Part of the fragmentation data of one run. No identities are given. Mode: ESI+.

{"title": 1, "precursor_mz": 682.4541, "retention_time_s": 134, "peak_mz": [104.107, 162.945, 203.008, 262.080, 350.322, 412.197, 447.213, 459.227, 487.277, 506.306, 546.351, 552.575, 554.336, 554.832, 562.317, 605.188, 617.173, 622.271, 622.343, 661.202, 664.268, 682.460], "int": [71, 27, 44, 34, 25, 22, 22, 40, 102, 44, 199, 19, 999, 50, 103, 59, 26, 22, 513, 23, 94, 552]}

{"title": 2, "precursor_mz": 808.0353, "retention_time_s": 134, "peak_mz": [104.110, 487.277, 546.353, 547.363, 551.439, 562.322, 808.032], "int": [12, 249, 999, 10, 14, 12, 276]}

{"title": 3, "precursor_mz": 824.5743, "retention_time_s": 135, "peak_mz": [104.108, 184.076, 341.297, 465.236, 487.280, 524.371, 531.264, 546.351, 547.349, 562.321, 563.319, 568.331, 695.972, 696.484, 824.575], "int": [6, 7, 7, 136, 136, 13, 6, 574, 9, 18, 8, 50, 8, 7, 999]}

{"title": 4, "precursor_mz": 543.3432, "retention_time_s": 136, "peak_mz": [104.107, 162.947, 184.074, 236.984, 240.100, 290.937, 316.944, 323.220, 341.303, 373.196, 447.216, 447.293, 459.218, 503.244, 504.806, 506.290, 506.361, 513.810, 541.622, 543.344], "int": [65, 13, 7, 8, 19, 5, 8, 9, 29, 7, 16, 11, 28, 17, 10, 22, 120, 50, 11, 999]}

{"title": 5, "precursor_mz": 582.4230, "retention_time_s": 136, "peak_mz": [104.107, 184.073, 506.362, 524.372, 582.426], "int": [21, 118, 73, 999, 126]}

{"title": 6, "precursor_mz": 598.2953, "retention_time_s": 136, "peak_mz": [104.109, 184.070, 506.309, 524.340, 524.371, 525.380, 540.347, 540.386, 581.229, 581.251, 598.296], "int": [97, 114, 15, 45, 75, 143, 31, 61, 48, 103, 999]}

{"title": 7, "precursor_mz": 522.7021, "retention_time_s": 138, "peak_mz": [104.108, 125.001, 184.073, 258.103, 459.218, 501.310, 504.359, 506.364], "int": [141, 77, 999, 37, 181, 77, 396, 78]}

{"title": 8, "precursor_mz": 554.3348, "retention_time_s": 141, "peak_mz": [104.107, 147.020, 175.014, 184.070, 203.010, 241.063, 245.014, 321.030, 327.196, 341.311, 377.091, 433.151, 481.124, 487.283, 496.340, 503.253, 506.363, 536.340, 537.192, 546.356, 548.381, 554.335], "int": [79, 60, 23, 22, 43, 36, 22, 307, 37, 31, 735, 311, 76, 89, 98, 59, 40, 23, 999, 239, 24, 593]}

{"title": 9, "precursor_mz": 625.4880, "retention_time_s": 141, "peak_mz": [104.107, 184.074, 506.361, 524.371, 525.376, 526.380, 563.323, 565.323], "int": [24, 92, 60, 999, 75, 65, 13, 10]}

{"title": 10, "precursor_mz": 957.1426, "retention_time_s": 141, "peak_mz": [104.109, 341.307, 487.282, 546.352, 547.381, 562.330, 745.371, 760.351, 801.406, 816.016, 901.419, 901.447, 901.485, 905.494, 937.509, 957.146], "int": [42, 7, 91, 408, 6, 24, 6, 7, 19, 158, 8, 25, 25, 6, 15, 999]}

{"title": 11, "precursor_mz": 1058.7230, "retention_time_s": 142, "peak_mz": [184.074, 487.279, 506.362, 524.370, 546.352, 797.040, 1047.734, 1055.339, 1058.719], "int": [7, 15, 12, 137, 80, 7, 599, 10, 999]}

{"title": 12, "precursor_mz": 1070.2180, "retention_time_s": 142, "peak_mz": [104.107, 487.277, 488.282, 538.386, 546.353, 547.357, 627.474, 805.029, 1070.219], "int": [21, 282, 25, 19, 896, 212, 16, 28, 999]}

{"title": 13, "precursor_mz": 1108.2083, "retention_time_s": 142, "peak_mz": [104.110, 487.256, 487.280, 524.375, 525.373, 546.358, 547.353, 562.318, 1047.738, 1048.682, 1048.755, 1049.715, 1069.676, 1069.712, 1069.755, 1070.692, 1070.728, 1071.652, 1078.189, 1078.249, 1085.698, 1108.213], "int": [57, 16, 22, 54, 52, 304, 75, 24, 164, 23, 33, 120, 13, 126, 20, 20, 30, 12, 146, 34, 24, 999]}

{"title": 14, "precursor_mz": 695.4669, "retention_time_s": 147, "peak_mz": [59.063, 104.108, 262.082, 384.195, 524.798, 546.353, 554.337, 562.306, 580.543, 605.192, 635.183, 635.245, 664.265, 695.463], "int": [339, 71, 34, 24, 25, 58, 999, 22, 94, 47, 22, 22, 48, 430]}

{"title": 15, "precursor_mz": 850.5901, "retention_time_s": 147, "peak_mz": [104.106, 465.236, 487.281, 503.249, 509.267, 524.356, 524.382, 546.354, 547.354, 562.330, 567.323, 567.840, 568.334, 572.370, 659.280, 747.475, 791.452, 850.590], "int": [15, 139, 105, 5, 8, 5, 6, 470, 6, 6, 6, 10, 54, 5, 8, 6, 8, 999]}

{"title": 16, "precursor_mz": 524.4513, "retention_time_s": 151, "peak_mz": [86.098, 104.108, 125.000, 166.061, 184.074, 258.111, 341.307, 447.291, 506.361, 522.702], "int": [41, 223, 61, 21, 999, 35, 67, 32, 518, 28]}

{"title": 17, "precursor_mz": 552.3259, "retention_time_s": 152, "peak_mz": [88.113, 104.108, 125.001, 184.074, 185.077, 186.074, 226.119, 235.145, 237.171, 369.320, 449.267, 534.385, 535.273, 552.326], "int": [310, 42, 20, 488, 130, 82, 55, 75, 25, 35, 78, 193, 46, 999]}

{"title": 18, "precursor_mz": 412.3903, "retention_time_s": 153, "peak_mz": [59.063, 83.088, 88.115, 100.113, 133.066, 134.069, 325.294, 352.323, 395.343, 412.390], "int": [484, 32, 91, 279, 31, 31, 96, 50, 53, 999]}

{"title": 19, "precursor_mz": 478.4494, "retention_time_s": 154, "peak_mz": [88.078, 88.113, 165.091, 418.178, 478.447], "int": [10, 873, 12, 9, 999]}

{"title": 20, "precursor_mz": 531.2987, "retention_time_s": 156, "peak_mz": [91.054, 111.044, 115.056, 117.069, 119.086, 129.055, 133.065, 135.080, 157.101, 199.111, 235.148, 237.163, 243.103, 261.112, 263.128, 277.105, 279.123, 307.117, 397.202, 411.181], "int": [18, 13, 11, 20, 999, 13, 203, 28, 14, 11, 60, 23, 34, 21, 168, 13, 18, 99, 180, 145]}

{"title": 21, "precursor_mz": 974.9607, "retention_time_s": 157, "peak_mz": [525.180, 581.242, 583.253, 637.305, 638.307, 639.309, 640.318, 641.326, 654.330, 655.342, 656.342, 657.335, 659.288, 660.292, 966.449, 971.848, 974.958], "int": [29, 158, 16, 999, 75, 64, 31, 14, 139, 19, 14, 11, 755, 19, 41, 11, 717]}

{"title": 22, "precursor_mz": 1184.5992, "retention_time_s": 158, "peak_mz": [119.086, 133.065, 263.127, 307.117, 397.202, 411.179, 531.274, 548.300, 637.305, 654.334, 1184.599], "int": [25, 10, 16, 18, 51, 31, 999, 131, 68, 25, 508]}

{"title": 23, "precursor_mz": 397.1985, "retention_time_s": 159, "peak_mz": [69.034, 101.062, 107.085, 119.086, 133.060, 133.068, 135.079, 149.099, 155.083, 157.117, 171.116, 263.130, 315.232, 379.297, 397.201], "int": [9, 6, 12, 421, 13, 39, 52, 21, 7, 14, 15, 231, 115, 22, 999]}

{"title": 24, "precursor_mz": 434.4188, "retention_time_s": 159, "peak_mz": [88.113, 100.111, 119.087, 120.092, 181.083, 314.201, 351.187, 374.237, 399.322, 417.215, 417.236, 434.418], "int": [999, 62, 18, 48, 24, 16, 33, 34, 70, 72, 36, 961]}

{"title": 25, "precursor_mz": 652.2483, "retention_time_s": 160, "peak_mz": [184.073, 309.277, 579.229, 579.239, 635.288, 635.329, 643.303, 644.310], "int": [114, 15, 39, 35, 999, 29, 15, 30]}

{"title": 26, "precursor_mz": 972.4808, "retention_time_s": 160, "peak_mz": [525.178, 581.243, 637.304, 638.310, 654.331, 972.481], "int": [23, 155, 999, 11, 290, 257]}

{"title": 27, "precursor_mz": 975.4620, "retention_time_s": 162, "peak_mz": [104.107, 581.247, 637.291, 637.313, 638.314, 654.325, 655.340, 659.286, 660.289, 660.302, 944.312, 975.460], "int": [10, 103, 132, 300, 477, 193, 49, 748, 24, 122, 88, 999]}

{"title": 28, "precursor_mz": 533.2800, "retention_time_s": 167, "peak_mz": [119.086, 120.090, 121.093, 133.065, 134.067, 135.080, 236.152, 238.165, 244.110, 263.128, 264.130, 265.135, 307.126, 308.119, 309.133, 398.204, 399.204, 412.186, 413.186, 474.295, 531.571, 533.281], "int": [230, 125, 25, 41, 16, 15, 18, 12, 12, 36, 34, 22, 13, 17, 9, 29, 60, 35, 39, 35, 10, 999]}

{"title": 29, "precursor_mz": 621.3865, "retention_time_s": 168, "peak_mz": [88.113, 89.115, 377.081, 434.156, 509.185, 532.293, 534.279, 621.390], "int": [143, 134, 33, 106, 77, 39, 118, 999]}

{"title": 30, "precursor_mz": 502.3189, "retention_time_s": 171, "peak_mz": [88.078, 88.113, 89.055, 102.127, 303.140, 354.017, 359.214, 370.355, 376.959, 379.281, 415.218, 419.147, 442.023, 442.267, 467.310, 485.342, 502.313], "int": [15, 288, 8, 6, 5, 12, 18, 84, 9, 16, 26, 10, 7, 7, 24, 66, 999]}

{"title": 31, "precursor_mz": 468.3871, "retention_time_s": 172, "peak_mz": [57.075, 88.113, 89.061, 133.085, 177.111, 195.125, 239.150, 283.176, 294.321, 296.316, 296.328, 312.322, 313.333, 327.328, 335.228, 415.346, 425.298, 433.366, 450.305, 450.332, 451.361, 468.389], "int": [13, 16, 43, 109, 55, 18, 12, 594, 22, 8, 19, 7, 14, 57, 22, 9, 69, 24, 27, 48, 186, 999]}

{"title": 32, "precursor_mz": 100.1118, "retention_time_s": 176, "peak_mz": [53.040, 54.891, 55.057, 58.066, 83.087, 100.114], "int": [44, 11, 999, 14, 733, 810]}

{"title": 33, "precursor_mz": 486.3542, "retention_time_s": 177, "peak_mz": [88.112, 100.109, 365.969, 366.008, 399.262, 426.247, 451.364, 469.256, 486.352], "int": [380, 100, 102, 26, 53, 55, 57, 58, 999]}

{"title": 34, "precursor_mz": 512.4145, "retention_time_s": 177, "peak_mz": [88.114, 89.062, 133.067, 133.085, 177.109, 183.059, 183.136, 184.071, 221.149, 239.150, 283.176, 311.292, 327.203, 435.358, 494.388, 495.394, 512.417], "int": [15, 49, 12, 93, 62, 15, 6, 12, 13, 15, 33, 38, 454, 18, 14, 105, 999]}

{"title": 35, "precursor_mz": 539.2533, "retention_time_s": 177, "peak_mz": [104.109, 107.048, 117.068, 124.997, 131.084, 131.092, 133.067, 141.071, 159.080, 175.015, 175.031, 184.073, 185.073, 231.080, 253.119, 282.050, 381.314, 483.194, 495.303, 521.369, 539.258], "int": [31, 42, 22, 9, 28, 9, 14, 19, 186, 58, 16, 109, 6, 96, 65, 14, 16, 136, 36, 37, 999]}

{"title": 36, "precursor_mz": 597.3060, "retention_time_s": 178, "peak_mz": [59.063, 123.048, 177.116, 219.172, 269.135, 403.206, 403.348, 403.364, 404.363, 404.384, 455.141, 493.177, 512.308, 535.154, 537.250, 537.283, 555.305, 597.313], "int": [75, 9, 11, 70, 24, 65, 35, 8, 38, 32, 209, 57, 9, 31, 23, 353, 23, 999]}

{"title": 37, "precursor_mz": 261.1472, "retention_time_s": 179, "peak_mz": [59.063, 69.076, 88.117, 96.992, 98.977, 99.980, 102.127, 140.004, 140.978, 141.002, 141.038, 144.927, 150.104, 159.037, 159.056, 159.972, 160.040, 176.078, 180.971, 201.056, 201.086, 243.173], "int": [185, 96, 82, 86, 999, 203, 88, 291, 103, 378, 843, 140, 71, 548, 73, 256, 147, 115, 78, 301, 164, 226]}

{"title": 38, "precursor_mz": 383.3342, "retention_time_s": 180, "peak_mz": [81.069, 88.113, 100.113, 101.116, 130.930, 149.134, 163.146, 172.978, 309.208, 322.980, 323.227, 324.218, 341.242, 365.325, 383.331], "int": [16, 16, 28, 13, 10, 10, 9, 9, 12, 16, 908, 14, 26, 24, 999]}

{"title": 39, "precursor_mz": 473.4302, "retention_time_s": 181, "peak_mz": [59.064, 88.114, 129.053, 207.138, 301.146, 329.249, 390.227, 413.217, 413.265, 420.235, 456.331, 456.361, 471.733, 471.853, 473.430], "int": [560, 758, 22, 21, 95, 44, 38, 74, 999, 30, 21, 21, 21, 42, 882]}

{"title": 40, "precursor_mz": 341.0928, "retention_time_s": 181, "peak_mz": [59.063, 107.046, 152.062, 165.070, 167.084, 179.067, 229.037, 247.052, 254.183, 296.297, 323.223, 324.141, 341.094], "int": [76, 14, 8, 44, 40, 37, 20, 11, 54, 35, 250, 25, 999]}

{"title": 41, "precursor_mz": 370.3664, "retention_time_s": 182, "peak_mz": [88.114, 100.117, 101.060, 102.126, 269.148, 271.156, 328.198, 329.238, 329.256, 353.312, 353.339, 370.362], "int": [999, 46, 21, 16, 25, 34, 28, 135, 19, 77, 53, 292]}

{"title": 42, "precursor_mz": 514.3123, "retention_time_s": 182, "peak_mz": [55.056, 83.088, 100.114, 119.086, 135.082, 153.099, 197.070, 225.219, 323.229, 328.200, 329.211, 415.210, 419.058, 454.283, 454.302, 454.346, 479.273, 497.382, 514.318], "int": [13, 27, 123, 62, 29, 5, 18, 6, 30, 34, 23, 200, 9, 18, 27, 18, 18, 75, 999]}

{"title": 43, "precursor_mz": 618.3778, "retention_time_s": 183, "peak_mz": [88.077, 88.113, 119.086, 161.131, 335.120, 411.184, 435.175, 530.227, 531.272, 531.291, 559.298, 573.310, 618.377], "int": [27, 424, 24, 7, 8, 27, 6, 7, 61, 22, 11, 36, 999]}

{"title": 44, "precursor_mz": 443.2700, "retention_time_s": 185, "peak_mz": [309.210, 322.206, 323.225, 324.224, 341.237, 383.249, 383.285, 443.269], "int": [146, 11, 999, 11, 26, 162, 48, 198]}

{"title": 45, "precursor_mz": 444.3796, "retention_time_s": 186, "peak_mz": [100.113, 149.024, 191.021, 309.213, 310.211, 315.184, 323.225, 324.228, 341.232, 342.241, 383.250, 383.286, 384.249, 384.280, 427.309, 427.373], "int": [96, 11, 11, 44, 127, 17, 353, 999, 12, 24, 19, 25, 159, 100, 26, 16]}

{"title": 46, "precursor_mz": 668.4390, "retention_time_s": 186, "peak_mz": [309.209, 310.213, 323.225, 324.228, 383.244, 384.251, 607.497, 608.501, 626.506, 650.510, 666.386], "int": [331, 211, 637, 431, 64, 73, 123, 999, 21, 33, 19]}

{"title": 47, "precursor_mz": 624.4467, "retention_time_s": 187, "peak_mz": [141.027, 165.090, 193.157, 431.391, 565.309, 589.438, 607.418], "int": [34, 360, 31, 999, 29, 29, 90]}

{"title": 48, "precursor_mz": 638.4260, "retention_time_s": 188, "peak_mz": [59.062, 241.066, 294.100, 331.247, 337.022, 354.182, 363.169, 382.256, 419.236, 475.308, 509.188, 525.181, 526.193, 578.106, 582.228, 582.243, 582.269, 593.346, 603.162, 621.290, 621.317], "int": [322, 35, 117, 83, 42, 86, 174, 45, 234, 249, 103, 209, 157, 55, 385, 480, 999, 389, 56, 57, 496]}

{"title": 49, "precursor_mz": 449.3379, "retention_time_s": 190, "peak_mz": [59.063, 104.992, 117.010, 147.023, 165.027, 215.091, 243.009, 243.023, 315.230, 329.212, 361.105, 366.121, 367.282, 372.103, 389.259, 393.056, 393.072, 405.272, 407.266, 417.164, 449.339], "int": [386, 77, 40, 23, 24, 14, 12, 78, 88, 45, 32, 24, 999, 18, 482, 12, 34, 56, 47, 48, 942]}

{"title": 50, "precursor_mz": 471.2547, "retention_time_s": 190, "peak_mz": [127.015, 165.035, 201.049, 272.265, 323.227, 327.290, 328.293, 413.269, 435.264, 436.290, 454.249, 454.303, 456.311, 471.256], "int": [8, 6, 6, 9, 23, 32, 201, 31, 11, 152, 11, 59, 11, 999]}

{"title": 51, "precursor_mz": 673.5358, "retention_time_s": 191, "peak_mz": [315.231, 328.202, 329.243, 367.283, 389.265, 613.502, 631.507, 673.535], "int": [14, 14, 999, 181, 65, 70, 12, 638]}

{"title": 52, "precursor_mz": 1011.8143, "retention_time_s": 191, "peak_mz": [309.211, 323.225, 383.247, 401.258, 635.493, 653.503, 667.519, 727.538, 951.697, 951.722, 1011.812], "int": [46, 9, 19, 15, 28, 25, 792, 121, 8, 8, 999]}

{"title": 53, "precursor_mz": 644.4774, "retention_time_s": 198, "peak_mz": [89.061, 133.063, 133.087, 177.091, 177.114, 459.279, 531.269, 627.493, 644.479], "int": [6, 11, 19, 129, 7, 125, 8, 8, 999]}

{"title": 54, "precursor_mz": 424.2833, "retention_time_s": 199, "peak_mz": [85.105, 88.113, 89.060, 100.114, 133.088, 149.022, 157.090, 177.113, 222.084, 237.139, 237.152, 239.150, 259.993, 323.221, 323.237, 325.298, 337.223, 364.207, 364.229, 407.338, 407.370, 424.284], "int": [30, 51, 139, 65, 227, 79, 54, 65, 65, 50, 326, 999, 52, 19, 39, 39, 258, 134, 196, 576, 55, 520]}

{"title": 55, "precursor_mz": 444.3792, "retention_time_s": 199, "peak_mz": [59.063, 88.114, 102.127, 147.085, 159.924, 185.111, 257.243, 277.211, 315.171, 315.186, 323.231, 323.954, 324.230, 399.242, 409.246, 409.356, 426.351, 427.307, 427.323, 427.376, 427.404, 444.381], "int": [319, 14, 13, 22, 29, 37, 16, 17, 45, 23, 14, 31, 141, 26, 15, 21, 21, 104, 37, 42, 26, 999]}

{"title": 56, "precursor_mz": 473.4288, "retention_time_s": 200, "peak_mz": [59.062, 88.113, 295.197, 301.127, 301.148, 353.143, 353.227, 391.199, 411.963, 413.267, 415.276, 455.338], "int": [105, 282, 36, 15, 54, 20, 74, 11, 24, 999, 17, 15]}

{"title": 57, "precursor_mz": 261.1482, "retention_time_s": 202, "peak_mz": [88.110, 96.962, 98.976, 99.987, 140.004, 140.963, 141.042, 157.021, 160.034, 178.060, 190.090, 200.962, 201.047, 201.105, 203.116, 218.981], "int": [207, 54, 999, 221, 65, 327, 262, 276, 314, 147, 304, 78, 156, 156, 236, 326]}

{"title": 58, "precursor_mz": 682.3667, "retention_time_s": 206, "peak_mz": [59.063, 119.086, 133.064, 177.104, 237.164, 279.136, 307.112, 353.189, 397.201, 411.193, 441.187, 531.269, 531.286, 545.251, 581.265, 608.262, 620.198, 637.335, 665.329, 665.363, 673.999, 682.371], "int": [45, 32, 23, 15, 65, 20, 16, 12, 19, 16, 20, 27, 32, 10, 22, 38, 23, 259, 51, 97, 14, 999]}

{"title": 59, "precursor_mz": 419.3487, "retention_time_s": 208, "peak_mz": [59.065, 71.088, 89.114, 125.059, 127.148, 149.024, 153.055, 256.998, 293.174, 293.221, 298.940, 363.178, 419.354], "int": [6, 17, 19, 100, 21, 99, 149, 20, 7, 14, 70, 46, 999]}

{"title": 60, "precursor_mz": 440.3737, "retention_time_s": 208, "peak_mz": [55.058, 59.062, 83.087, 88.114, 100.114, 180.980, 259.933, 268.081, 353.229, 405.256, 405.365, 423.330, 423.386, 440.374], "int": [45, 76, 119, 117, 999, 118, 80, 72, 83, 22, 44, 102, 91, 929]}

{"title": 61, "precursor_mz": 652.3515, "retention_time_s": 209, "peak_mz": [88.114, 261.115, 368.271, 414.259, 635.328, 635.399, 652.357], "int": [161, 24, 6, 27, 23, 23, 999]}

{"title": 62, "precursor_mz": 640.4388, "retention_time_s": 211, "peak_mz": [88.117, 149.055, 171.137, 184.071, 219.173, 250.140, 250.175, 311.288, 429.378, 447.385, 555.238, 580.217, 580.232, 580.355, 623.531, 640.440], "int": [13, 13, 14, 19, 16, 11, 72, 19, 24, 999, 33, 17, 25, 25, 79, 960]}

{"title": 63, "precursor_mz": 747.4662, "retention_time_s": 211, "peak_mz": [163.114, 177.090, 178.099, 219.173, 276.099, 356.351, 357.205, 357.355, 400.148, 413.263, 414.267, 438.222, 456.213, 506.195, 562.258, 618.318, 674.374, 687.210, 687.316, 703.345, 730.437, 747.470], "int": [39, 77, 66, 31, 63, 184, 30, 241, 116, 121, 131, 140, 38, 544, 377, 999, 363, 65, 32, 28, 354, 767]}

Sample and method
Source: Rattus norvegicus
Run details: time: 106 week of age; strain: low responder to training (LRT); sex: Female; method: RP LC-QTOF; material: plasma; treatment: untrained control
Project: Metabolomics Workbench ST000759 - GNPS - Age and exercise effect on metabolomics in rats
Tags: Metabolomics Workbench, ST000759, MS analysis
